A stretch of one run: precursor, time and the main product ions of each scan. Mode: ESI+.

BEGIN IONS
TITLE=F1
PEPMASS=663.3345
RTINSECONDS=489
543.385 4
544.386 2
563.398 2
663.337 100
END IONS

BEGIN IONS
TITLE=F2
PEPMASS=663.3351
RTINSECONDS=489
543.384 5
544.398 2
563.404 4
663.334 100
END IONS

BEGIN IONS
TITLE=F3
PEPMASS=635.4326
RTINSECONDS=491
539.417 5
635.431 100
END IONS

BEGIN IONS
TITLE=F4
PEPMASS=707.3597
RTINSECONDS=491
587.407 4
606.423 4
607.421 3
608.430 3
707.359 100
END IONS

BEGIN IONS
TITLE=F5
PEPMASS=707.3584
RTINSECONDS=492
587.402 3
606.428 4
607.424 4
707.358 100
END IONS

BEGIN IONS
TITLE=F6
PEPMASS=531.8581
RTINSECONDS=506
133.086 95
144.073 66
166.091 55
177.111 63
333.190 70
377.213 100
481.268 60
END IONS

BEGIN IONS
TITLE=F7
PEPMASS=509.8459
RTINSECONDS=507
133.086 35
134.091 10
144.077 14
177.111 25
188.102 7
289.163 8
333.189 22
377.216 7
397.169 7
433.195 10
463.251 7
507.327 100
508.334 52
END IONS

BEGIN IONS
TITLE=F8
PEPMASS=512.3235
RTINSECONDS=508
133.084 5
144.076 10
177.106 7
221.135 8
333.189 6
419.219 4
512.323 100
END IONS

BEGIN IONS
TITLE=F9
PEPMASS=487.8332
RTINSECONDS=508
124.081 20
133.085 100
144.077 53
166.088 31
175.096 20
177.110 61
179.124 21
188.099 23
221.138 26
289.165 36
333.188 47
347.167 20
354.332 25
377.213 43
385.246 23
399.266 19
482.275 24
END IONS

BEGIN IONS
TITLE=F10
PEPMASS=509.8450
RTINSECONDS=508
133.085 7
177.112 13
188.103 5
221.137 6
333.185 7
415.181 8
451.191 6
507.327 100
508.332 45
END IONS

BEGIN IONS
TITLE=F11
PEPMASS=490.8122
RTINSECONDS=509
133.086 12
144.077 7
166.090 7
177.113 16
333.194 15
419.223 12
463.244 7
487.809 6
490.811 100
END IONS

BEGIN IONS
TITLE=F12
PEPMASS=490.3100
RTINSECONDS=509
133.086 13
177.109 14
199.090 6
289.158 6
333.186 12
377.221 7
437.235 5
481.265 11
487.297 6
487.363 7
488.371 6
490.307 100
END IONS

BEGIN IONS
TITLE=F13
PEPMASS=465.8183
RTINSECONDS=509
133.086 28
144.077 9
166.090 11
177.111 32
199.097 12
207.053 8
221.138 13
289.163 15
290.160 8
333.185 18
334.192 8
337.160 11
371.242 8
377.211 22
399.259 16
419.221 13
463.244 8
463.302 100
464.307 52
END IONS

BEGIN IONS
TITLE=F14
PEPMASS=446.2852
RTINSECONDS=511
133.087 10
283.259 4
289.156 5
333.187 5
377.217 4
443.278 4
443.330 4
443.782 4
444.339 4
446.284 100
END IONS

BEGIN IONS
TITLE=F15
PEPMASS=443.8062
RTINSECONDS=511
133.087 91
144.077 53
177.113 86
283.261 100
289.165 54
333.184 47
377.215 71
378.214 36
END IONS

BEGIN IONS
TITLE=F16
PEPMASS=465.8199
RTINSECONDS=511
144.075 4
166.089 7
177.116 4
199.095 5
333.193 6
463.302 100
464.306 47
END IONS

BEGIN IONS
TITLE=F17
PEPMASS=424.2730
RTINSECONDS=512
177.106 14
233.072 9
309.279 57
324.327 17
424.268 100
END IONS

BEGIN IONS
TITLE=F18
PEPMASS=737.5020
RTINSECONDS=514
133.087 1
737.503 100
END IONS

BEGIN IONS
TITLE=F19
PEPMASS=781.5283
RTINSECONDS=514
781.525 100
END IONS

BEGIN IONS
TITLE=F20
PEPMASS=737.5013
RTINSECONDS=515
133.086 1
737.502 100
END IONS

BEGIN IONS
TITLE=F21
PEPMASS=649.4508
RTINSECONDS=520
649.452 100
END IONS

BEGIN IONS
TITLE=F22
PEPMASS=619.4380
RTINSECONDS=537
281.051 5
619.435 100
END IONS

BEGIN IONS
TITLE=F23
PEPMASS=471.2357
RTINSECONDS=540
142.939 23
144.934 5
297.272 5
391.275 10
471.235 100
END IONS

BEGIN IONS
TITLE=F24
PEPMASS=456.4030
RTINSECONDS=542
97.101 3
123.119 3
125.096 3
337.308 100
338.312 33
339.315 11
456.399 19
END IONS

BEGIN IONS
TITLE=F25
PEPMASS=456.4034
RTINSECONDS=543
95.086 5
109.103 4
123.116 4
135.116 4
337.308 100
338.313 32
339.309 5
456.403 20
END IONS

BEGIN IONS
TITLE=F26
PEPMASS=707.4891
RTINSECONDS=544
177.108 5
707.487 100
END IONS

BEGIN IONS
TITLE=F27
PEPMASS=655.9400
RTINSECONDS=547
133.085 100
134.090 61
144.074 44
166.089 60
177.112 66
188.102 60
210.117 27
377.211 41
455.335 34
END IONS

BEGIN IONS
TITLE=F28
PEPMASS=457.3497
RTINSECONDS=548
308.293 11
323.291 8
337.312 34
339.325 76
340.328 13
341.328 8
457.347 100
END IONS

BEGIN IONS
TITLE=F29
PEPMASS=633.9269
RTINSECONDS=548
133.084 100
144.075 48
166.089 47
177.112 65
188.101 77
221.137 40
289.158 41
309.191 23
333.190 41
334.184 24
377.211 55
413.285 30
427.308 23
429.288 28
END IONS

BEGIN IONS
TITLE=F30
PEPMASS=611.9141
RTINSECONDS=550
133.086 100
144.076 21
166.088 41
168.103 15
175.097 14
177.112 84
188.103 32
210.115 15
221.137 43
265.172 14
289.160 21
333.191 51
334.197 18
375.203 14
377.212 38
399.273 14
421.246 23
443.290 14
463.256 14
507.291 17
END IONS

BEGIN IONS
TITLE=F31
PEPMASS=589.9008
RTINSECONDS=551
102.068 36
124.081 19
133.086 100
144.076 86
155.097 19
166.088 49
177.112 70
178.115 20
188.101 22
199.094 18
210.116 25
221.136 22
265.164 26
289.163 24
331.173 18
333.189 46
377.215 47
419.222 20
421.237 18
525.286 18
569.321 23
END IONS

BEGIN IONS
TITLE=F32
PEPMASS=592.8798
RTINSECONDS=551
124.077 3
133.085 11
144.074 6
166.087 5
177.111 4
179.117 2
188.103 2
289.161 4
333.184 5
377.205 4
378.215 2
419.214 2
463.255 2
473.308 2
591.377 3
592.881 100
END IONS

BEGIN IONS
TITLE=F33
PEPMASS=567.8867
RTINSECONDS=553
131.068 25
133.085 97
144.075 61
146.095 19
166.090 86
177.110 100
188.101 47
221.139 61
222.139 18
265.164 23
285.279 17
289.159 27
333.190 50
375.199 19
377.214 50
399.269 16
413.274 23
419.225 21
443.295 21
457.312 21
525.273 16
END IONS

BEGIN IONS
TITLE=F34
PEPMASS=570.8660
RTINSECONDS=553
133.085 6
144.077 5
166.089 3
177.111 4
188.103 4
221.133 2
283.259 3
289.162 3
333.189 6
334.188 4
375.197 3
377.209 4
421.240 5
525.294 2
568.408 6
569.307 2
570.867 100
END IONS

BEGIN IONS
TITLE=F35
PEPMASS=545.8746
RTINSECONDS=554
102.065 12
124.082 17
131.071 13
133.085 100
144.076 50
155.099 12
166.088 33
177.111 61
188.104 24
265.161 15
289.158 15
331.174 14
333.187 48
334.188 19
377.213 36
378.224 15
399.269 13
419.228 11
421.240 18
443.294 12
463.251 19
525.292 18
END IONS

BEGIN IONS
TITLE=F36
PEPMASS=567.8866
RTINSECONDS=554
133.086 100
144.075 40
166.090 40
177.112 77
188.101 24
221.134 24
331.166 27
333.187 72
334.193 22
526.280 29
526.338 23
END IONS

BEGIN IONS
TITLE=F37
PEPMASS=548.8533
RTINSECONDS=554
133.084 5
144.076 6
166.089 7
177.112 6
178.113 3
222.139 2
232.130 3
265.164 2
289.158 4
305.163 2
308.280 2
333.186 5
377.211 4
504.325 2
546.344 2
546.867 3
547.341 2
548.852 100
END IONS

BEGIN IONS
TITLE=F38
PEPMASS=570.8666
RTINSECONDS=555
144.073 9
166.088 12
177.112 12
283.261 24
311.287 7
570.866 100
END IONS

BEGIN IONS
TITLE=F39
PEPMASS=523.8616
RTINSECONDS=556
89.060 22
131.069 21
133.086 82
144.075 98
155.095 30
166.090 35
177.112 100
188.102 32
221.138 23
289.160 37
305.159 17
331.178 23
333.191 45
334.195 18
375.198 21
377.212 37
421.239 17
427.299 18
457.301 21
479.253 18
END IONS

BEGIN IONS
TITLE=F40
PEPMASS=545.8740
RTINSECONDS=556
133.086 93
144.076 94
166.091 52
177.110 100
199.096 32
221.133 28
333.186 51
377.212 49
378.206 28
421.249 31
422.237 23
481.272 27
END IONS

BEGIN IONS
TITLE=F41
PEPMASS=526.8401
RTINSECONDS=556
133.085 8
144.074 3
166.089 3
177.112 6
188.105 2
221.133 3
289.161 3
333.188 3
334.192 2
377.215 5
413.280 1
419.226 2
421.248 2
422.235 2
463.247 2
523.829 3
524.331 3
524.392 4
525.287 2
526.839 100
END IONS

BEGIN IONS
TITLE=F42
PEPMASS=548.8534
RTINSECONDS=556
177.111 13
289.165 12
333.183 13
377.209 9
548.853 100
END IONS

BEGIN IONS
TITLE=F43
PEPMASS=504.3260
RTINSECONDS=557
133.085 4
144.075 5
166.089 2
177.110 7
178.117 2
221.138 2
287.143 2
289.160 2
333.188 3
375.199 1
377.214 5
399.272 1
419.223 3
421.244 2
427.296 1
443.281 1
465.263 2
481.259 3
482.262 1
501.823 2
502.331 2
504.326 100
END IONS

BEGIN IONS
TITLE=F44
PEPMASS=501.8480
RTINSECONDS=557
117.093 15
133.085 100
144.075 45
155.098 17
166.087 53
177.111 95
178.115 15
188.100 26
199.099 15
221.137 33
289.161 30
333.187 37
334.190 16
377.212 31
385.255 13
391.193 13
413.287 14
421.239 18
487.327 13
END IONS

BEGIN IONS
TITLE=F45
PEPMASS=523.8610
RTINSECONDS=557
133.086 100
144.075 66
166.088 47
177.110 86
188.101 27
199.130 31
221.137 19
283.261 22
289.161 30
333.191 27
341.307 25
377.209 45
413.286 29
481.257 20
END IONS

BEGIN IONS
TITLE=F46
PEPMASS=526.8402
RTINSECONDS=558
133.086 16
144.077 10
177.111 10
199.132 8
283.265 6
413.298 7
481.262 6
524.391 8
525.278 9
526.841 100
END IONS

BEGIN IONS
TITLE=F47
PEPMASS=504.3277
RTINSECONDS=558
117.089 2
133.085 8
144.076 5
166.086 4
177.111 10
188.100 4
289.162 7
331.168 2
333.187 5
375.195 2
377.220 3
385.250 2
391.189 3
399.276 2
419.230 2
421.235 2
427.303 2
463.255 2
481.261 2
501.822 4
502.329 2
504.327 100
END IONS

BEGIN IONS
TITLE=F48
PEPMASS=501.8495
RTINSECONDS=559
124.082 20
131.070 19
133.086 100
144.076 56
145.015 14
166.088 21
177.110 51
188.104 27
221.139 29
261.129 14
267.169 16
277.090 12
289.163 42
333.188 35
377.212 36
413.286 19
419.218 16
421.239 27
457.308 15
481.256 21
END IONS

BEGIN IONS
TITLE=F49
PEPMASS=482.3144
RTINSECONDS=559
133.087 8
144.078 5
166.088 4
177.112 7
221.133 1
289.162 4
305.159 1
333.185 6
334.192 2
377.211 3
378.222 3
419.229 2
421.247 2
437.237 1
463.249 2
479.309 4
479.806 4
480.314 2
482.314 100
END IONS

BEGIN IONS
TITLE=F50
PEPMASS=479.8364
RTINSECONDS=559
133.085 100
134.089 18
144.076 94
166.087 32
177.113 83
178.114 22
188.103 21
217.105 16
221.136 32
287.142 17
289.160 47
290.166 21
333.189 55
375.202 17
377.215 68
399.274 22
419.223 25
420.239 17
421.242 23
427.303 19
457.308 20
END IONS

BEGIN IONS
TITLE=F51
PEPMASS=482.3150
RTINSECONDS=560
133.086 7
144.077 4
166.089 3
177.113 4
178.113 1
217.105 2
221.139 4
289.160 4
333.188 6
375.197 2
377.214 5
378.215 2
385.263 2
421.240 2
429.279 1
437.236 2
438.231 1
443.296 2
457.307 2
479.307 2
479.804 2
482.315 100
END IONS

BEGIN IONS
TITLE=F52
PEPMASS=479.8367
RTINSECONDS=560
102.068 25
124.077 18
133.085 100
144.078 59
166.090 31
177.112 94
199.091 14
221.137 22
289.160 30
333.187 47
377.213 24
378.218 26
399.268 15
413.287 14
419.220 30
421.242 16
427.300 16
438.245 14
443.301 21
457.302 23
471.335 15
END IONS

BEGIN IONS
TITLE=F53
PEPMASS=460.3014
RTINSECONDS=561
133.088 4
144.075 7
166.089 2
177.111 6
289.160 5
326.304 3
333.188 2
377.213 6
413.284 2
421.239 2
437.238 2
457.793 3
458.296 4
460.300 100
END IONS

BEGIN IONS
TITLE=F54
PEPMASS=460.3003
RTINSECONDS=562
117.087 3
133.084 4
144.078 4
166.096 3
177.111 3
199.098 3
221.137 3
289.164 6
310.278 3
333.187 4
334.202 3
377.206 6
413.283 3
435.790 3
437.229 4
457.290 5
457.790 7
460.300 100
END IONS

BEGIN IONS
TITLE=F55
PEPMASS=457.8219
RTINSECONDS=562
133.087 60
144.075 47
166.091 43
177.111 68
233.066 31
289.163 35
309.279 100
310.273 29
326.300 21
333.190 89
337.302 23
375.199 28
377.210 53
420.230 26
437.234 25
END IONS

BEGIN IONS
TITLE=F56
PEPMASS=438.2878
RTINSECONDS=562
311.297 12
333.190 8
435.776 16
438.284 100
END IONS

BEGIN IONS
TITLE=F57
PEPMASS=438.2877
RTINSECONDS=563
177.112 6
311.292 7
333.187 7
435.274 7
435.778 8
436.277 7
438.288 100
END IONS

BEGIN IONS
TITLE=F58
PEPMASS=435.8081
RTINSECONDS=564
177.109 100
221.139 80
END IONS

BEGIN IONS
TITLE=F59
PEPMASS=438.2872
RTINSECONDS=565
435.282 16
438.288 100
END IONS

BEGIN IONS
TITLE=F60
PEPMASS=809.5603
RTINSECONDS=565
809.559 100
END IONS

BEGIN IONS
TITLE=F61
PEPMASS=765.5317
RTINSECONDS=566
762.570 1
765.532 100
END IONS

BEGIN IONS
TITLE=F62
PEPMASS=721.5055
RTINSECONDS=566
721.506 100
END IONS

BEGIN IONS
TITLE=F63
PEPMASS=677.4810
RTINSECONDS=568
676.405 1
677.482 100
END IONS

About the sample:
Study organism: Homo sapiens
Instrument: maXis
Material: child mattress dust
Health: no asthma
Project: Mattress Dust
Tags: asthma
